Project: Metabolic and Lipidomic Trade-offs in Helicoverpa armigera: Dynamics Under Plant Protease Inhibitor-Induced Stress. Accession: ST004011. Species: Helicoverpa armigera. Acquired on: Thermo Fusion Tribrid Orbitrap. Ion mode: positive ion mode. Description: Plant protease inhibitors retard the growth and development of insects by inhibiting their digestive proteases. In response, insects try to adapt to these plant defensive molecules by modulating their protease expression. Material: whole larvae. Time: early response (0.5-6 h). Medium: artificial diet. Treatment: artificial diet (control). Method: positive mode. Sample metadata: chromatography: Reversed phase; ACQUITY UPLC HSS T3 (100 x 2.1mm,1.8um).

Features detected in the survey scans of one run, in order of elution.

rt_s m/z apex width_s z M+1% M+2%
44 347.3137 4.4e4 15 - - -
46 435.2207 7.0e5 9 1 21 -
46 439.2062 4.7e5 16 1 23 7
46 412.2430 4.6e5 9 1 20 -
46 436.1472 2.9e5 9 1 19 -
46 466.2877 2.1e5 11 - - -
46 381.1646 1.9e5 14 - - -
46 371.1439 1.8e5 9 - - -
46 385.1959 1.7e5 16 1 22 -
46 438.1628 1.7e5 9 - - -
46 313.1389 1.6e5 13 - - -
46 457.2165 1.2e5 11 1 26 -
46 433.2052 1.2e5 9 - - -
46 320.2156 1.1e5 20 - - -
46 337.1387 9.3e4 9 - - -
46 379.1586 9.0e4 9 - - -
46 341.1336 8.6e4 9 - - -
46 548.2945 8.3e4 16 1 41 -
46 397.1594 7.6e4 14 - - -
46 403.1700 7.4e4 9 - - -
46 410.2274 7.3e4 11 - - -
46 260.2201 7.0e4 7 - - -
46 439.2772 7.0e4 18 - - -
46 297.1076 6.7e4 11 - - -
46 379.1489 6.2e4 13 - - -
46 393.2006 5.8e4 18 - - -
46 529.2373 5.0e4 7 - - -
46 413.3345 5.0e4 7 - - -
46 474.1029 4.7e4 7 - - -
46 453.1855 4.6e4 16 - - -
46 257.1729 4.6e4 14 - - -
46 367.1494 4.6e4 13 - - -
46 290.2053 4.5e4 13 - - -
46 510.3241 4.5e4 14 - - -
46 343.1130 4.4e4 9 - - -
46 401.1906 4.3e4 9 - - -
48 943.5200 5.5e5 9 1 50 15
48 269.1727 2.9e5 11 - - -
48 395.2164 1.9e5 11 - - -
48 330.1940 1.9e5 9 - - -
48 437.1905 1.3e5 13 - - -
48 285.1075 1.1e5 13 - - -
48 292.1746 1.0e5 9 - - -
48 422.3081 9.8e4 11 - - -
48 383.2398 8.5e4 20 - - -
48 415.1987 8.2e4 7 - - -
48 409.3032 7.9e4 13 - - -
48 307.1283 7.6e4 13 - - -
48 339.1543 7.1e4 16 - - -
48 399.1750 6.4e4 13 - - -
48 287.1234 6.4e4 7 - - -
48 387.2115 6.4e4 13 - - -
48 526.2740 6.3e4 16 - - -
48 309.2248 6.2e4 7 - - -
48 325.1388 5.8e4 11 - - -
48 471.1960 5.6e4 11 - - -
48 981.4754 5.0e4 7 - - -
48 373.2669 4.7e4 11 - - -
48 385.1598 4.7e4 13 - - -
50 344.2096 9.5e5 9 1 26 -
50 340.1550 6.2e5 9 1 21 28
50 590.2817 5.8e5 13 1 32 8
50 441.2218 5.5e5 16 1 25 -
50 568.3207 5.3e5 18 1 26 -
50 510.2792 4.1e5 11 1 27 -
50 328.2224 2.1e5 9 - - -
50 385.2557 1.2e5 16 - - -
50 455.2010 9.7e4 18 1 36 37
50 308.2198 7.6e4 11 - - -
50 396.2692 6.8e4 11 - - -
50 413.1907 6.5e4 20 - - -
50 320.2772 6.0e4 7 - - -
51 309.2038 6.0e5 16 1 17 -
51 441.2928 5.0e5 16 1 30 -
51 427.2635 3.0e5 13 1 24 -
51 397.1959 2.9e5 16 1 20 -
51 395.1802 2.8e5 16 1 25 -
51 508.2635 2.0e5 16 1 29 -
51 462.3393 1.9e5 11 1 23 -
51 334.2927 1.5e5 7 - - -
51 273.1829 1.3e5 16 - - -
51 307.1883 1.3e5 18 - - -
51 496.3235 1.2e5 9 - - -
51 363.1542 1.2e5 16 - - -
51 268.2226 1.1e5 9 - - -
51 480.3035 1.1e5 9 - - -
51 325.1987 9.4e4 16 - - -
51 411.1750 8.4e4 18 - - -
51 393.3083 8.4e4 9 - - -
51 401.1549 6.6e4 13 - - -
51 387.2711 6.3e4 16 - - -
51 420.2927 6.1e4 16 - - -
51 448.3238 5.9e4 9 - - -
51 427.2062 5.5e4 15 - - -
51 424.2666 5.4e4 9 - - -
51 347.2402 5.1e4 16 - - -
51 418.2769 4.9e4 14 - - -
51 446.3082 4.4e4 13 - - -
51 458.3081 4.3e4 11 - - -
53 554.3417 9.4e5 9 1 29 -
53 291.1933 5.4e5 18 1 21 -
53 349.1960 3.9e5 13 1 18 -
53 458.3444 3.6e5 11 1 22 -
53 295.1285 3.2e5 13 1 17 -
53 588.2659 3.2e5 13 1 28 -
53 405.2719 3.1e5 18 1 34 -
53 329.2299 2.6e5 16 1 22 -
53 344.2407 2.4e5 13 1 21 -
53 481.2641 2.1e5 13 - - -
53 574.3073 2.0e5 18 1 44 -
53 465.2905 1.9e5 11 - - -
53 269.0789 1.7e5 9 - - -
53 592.2978 1.6e5 9 - - -
53 297.1440 1.6e5 13 - - -
53 425.2480 1.5e5 15 - - -
53 474.2584 1.4e5 11 - - -
53 391.1830 1.4e5 15 - - -
53 463.2745 1.3e5 11 - - -
53 399.2826 1.3e5 13 - - -
53 536.2928 1.3e5 13 - - -
53 327.2142 1.2e5 18 - - -
53 363.2980 1.2e5 11 - - -
53 513.2426 1.2e5 13 - - -
53 466.1722 1.2e5 9 - - -
53 490.2532 1.1e5 9 - - -
53 576.3240 1.0e5 7 - - -
53 512.2950 9.9e4 13 - - -
53 516.3050 9.7e4 9 - - -
53 349.2348 9.0e4 13 - - -
53 456.3288 8.9e4 15 - - -
53 267.1934 8.7e4 23 - - -
53 283.1884 7.0e4 22 - - -
53 407.1568 7.0e4 11 - - -
53 449.1456 6.9e4 7 - - -
53 379.2062 6.8e4 11 - - -
53 461.2383 6.7e4 13 - - -
53 341.1699 5.4e4 15 - - -
53 309.1441 5.2e4 9 - - -
53 460.3236 5.1e4 14 - - -
53 372.2716 5.1e4 15 - - -
53 447.2112 5.0e4 11 - - -
53 522.3156 5.0e4 11 - - -
53 341.2297 4.8e4 13 - - -
53 520.2635 4.8e4 11 - - -
53 279.0972 4.8e4 11 - - -
53 398.2874 4.7e4 7 - - -
53 331.2648 4.3e4 11 - - -
55 297.2402 1.1e6 11 1 21 -
55 293.2089 9.8e5 22 1 20 -
55 371.2167 7.8e5 9 1 21 -
55 355.2429 6.4e5 9 1 21 -
55 463.2538 4.8e5 9 1 25 -
55 275.1985 4.2e5 20 - - -
55 315.2507 3.6e5 11 1 19 -
55 532.2999 3.2e5 11 1 31 -
55 333.2612 2.6e5 11 - - -
55 288.2512 2.4e5 9 - - -
55 393.1646 2.0e5 16 - - -
55 280.2332 1.9e5 13 - - -
55 572.2918 1.4e5 11 - - -
55 281.1702 1.3e5 9 - - -
55 516.3285 1.3e5 7 - - -
55 467.2010 1.0e5 13 - - -
55 279.1542 9.6e4 11 - - -
55 399.2116 9.5e4 16 - - -
55 502.2403 9.3e4 7 - - -
55 492.3135 8.8e4 11 - - -
55 941.5046 8.6e4 9 1 54 -
55 289.1778 8.5e4 16 - - -
55 261.2195 7.4e4 15 - - -
55 356.2770 7.3e4 18 - - -
55 442.3343 7.2e4 7 - - -
55 379.2564 6.5e4 11 - - -
55 402.2823 6.4e4 13 - - -
55 508.2996 6.3e4 11 - - -
55 325.1752 6.2e4 20 - - -
55 683.4663 6.0e4 9 - - -
55 497.2688 6.0e4 11 - - -
55 265.1780 5.7e4 18 - - -
55 446.2729 5.0e4 20 - - -
57 351.2116 8.1e5 15 1 19 4
57 311.2194 7.2e5 18 1 21 -
57 432.2350 5.8e5 18 1 30 -
57 447.2799 5.3e5 11 - - -
57 409.1594 5.1e5 9 1 27 -
57 431.2148 3.7e5 9 1 23 -
57 267.1208 3.2e5 11 1 14 -
57 401.2982 3.2e5 11 1 27 -
57 441.1281 2.8e5 9 1 23 -
57 369.1672 2.7e5 11 - - -
57 281.1000 2.7e5 9 - - -
57 255.1474 1.8e5 9 - - -
57 515.2583 1.3e5 11 - - -
57 253.1391 1.3e5 9 - - -
57 499.2845 1.3e5 9 - - -
57 811.3043 1.3e5 7 - - -
57 494.3292 1.2e5 9 - - -
57 477.3024 1.2e5 11 - - -
57 347.1595 1.0e5 9 - - -
57 321.2039 9.4e4 29 - - -
